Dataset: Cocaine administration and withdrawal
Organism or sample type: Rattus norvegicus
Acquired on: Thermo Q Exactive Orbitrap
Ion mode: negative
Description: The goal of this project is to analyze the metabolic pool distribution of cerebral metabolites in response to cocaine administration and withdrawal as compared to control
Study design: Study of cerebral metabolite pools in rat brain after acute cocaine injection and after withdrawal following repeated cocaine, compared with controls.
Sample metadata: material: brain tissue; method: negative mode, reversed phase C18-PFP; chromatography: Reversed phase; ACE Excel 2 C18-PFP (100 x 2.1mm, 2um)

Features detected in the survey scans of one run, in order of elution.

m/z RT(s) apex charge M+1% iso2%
278.3 277 1.1e4 1 28 -
424.3 277 5.9e3 - - -
452.3 278 1.1e4 - - -
474.3 278 9.5e3 - - -
187.1 278 8.5e3 - - -
643.4 278 7.8e3 - - -
291.1 278 7.0e3 - - -
557.8 278 5.9e3 - - -
621.4 278 3.0e4 1 34 17
310.3 278 8.1e3 - - -
587.0 279 3.6e4 - - -
609.3 279 2.0e4 1 45 27
463.5 279 1.1e4 - - -
588.8 279 9.7e3 1 37 -
421.1 279 7.8e3 - - -
653.3 279 7.7e3 1 43 -
631.2 279 7.2e3 - - -
632.3 279 7.2e3 - - -
633.2 279 6.3e3 - - -
412.4 279 6.3e3 - - -
221.2 279 5.9e3 - - -
299.3 280 2.9e4 1 25 10
338.2 280 1.1e4 - - -
649.3 280 9.8e3 1 63 -
605.1 280 9.7e3 1 46 -
399.2 280 9.5e3 - - -
627.1 280 8.6e3 - - -
671.3 280 7.0e3 1 37 -
149.2 280 5.7e3 - - -
416.9 280 3.2e4 - - -
439.3 280 2.0e4 1 37 -
667.3 280 1.6e4 1 25 24
689.3 280 1.6e4 1 41 -
522.8 280 1.0e4 1 31 -
391.3 280 7.8e3 - - -
628.2 280 7.1e3 - - -
860.4 280 6.6e3 - - -
795.3 280 6.1e3 - - -
772.1 280 6.0e3 - - -
897.2 281 7.2e3 - - -
414.3 281 6.9e3 - - -
545.2 281 6.1e3 - - -
424.3 281 8.1e3 - - -
231.2 281 5.8e3 - - -
356.5 282 8.8e3 - - -
167.0 282 1.0e4 - - -
440.5 283 1.0e4 - - -
253.2 283 7.4e3 - - -
269.1 283 6.9e3 - - -
364.2 283 2.1e4 1 27 -
357.0 283 2.0e4 1 21 -
225.1 283 9.0e3 - - -
448.2 283 7.2e3 1 37 -
357.3 284 1.8e4 1 24 -
271.2 284 9.1e3 - - -
339.2 284 8.6e3 - - -
315.2 284 7.4e3 - - -
206.9 284 7.1e3 - - -
145.0 285 1.5e4 - - -
395.2 285 8.4e3 - - -
401.0 285 7.4e3 - - -
487.6 285 7.0e3 - - -
250.8 285 1.3e4 - - -
301.2 285 1.0e4 - - -
334.7 286 9.9e3 - - -
272.8 286 7.7e3 - - -
213.2 287 1.9e4 1 11 -
425.2 287 1.8e4 1 32 -
320.2 287 7.5e3 - - -
193.1 287 6.3e3 - - -
356.3 288 2.2e4 - - -
303.2 288 1.4e4 1 32 -
281.2 288 1.2e4 1 23 -
359.3 288 3.2e4 1 28 -
355.3 288 6.6e3 - - -
227.1 288 1.6e4 - - -
348.2 288 9.9e3 - - -
502.3 288 7.4e3 - - -
466.0 288 6.5e3 - - -
374.2 289 2.4e4 1 27 22
350.1 289 6.8e3 - - -
610.6 289 6.5e3 - - -
506.9 289 9.0e3 - - -
527.2 289 7.2e3 - - -
406.3 290 1.4e4 1 41 17
209.2 290 9.4e3 - - -
402.3 290 8.9e3 - - -
471.4 290 7.8e3 - - -
317.2 290 7.3e3 - - -
859.3 290 7.1e3 - - -
428.3 290 6.7e3 - - -
265.0 290 6.2e3 - - -
405.3 290 2.0e4 - - -
427.3 290 6.0e3 - - -
345.5 291 2.8e4 - - -
344.5 291 2.0e4 - - -
342.5 291 1.2e4 - - -
367.3 291 8.6e3 - - -
341.4 291 7.6e3 - - -
340.4 291 7.0e3 - - -
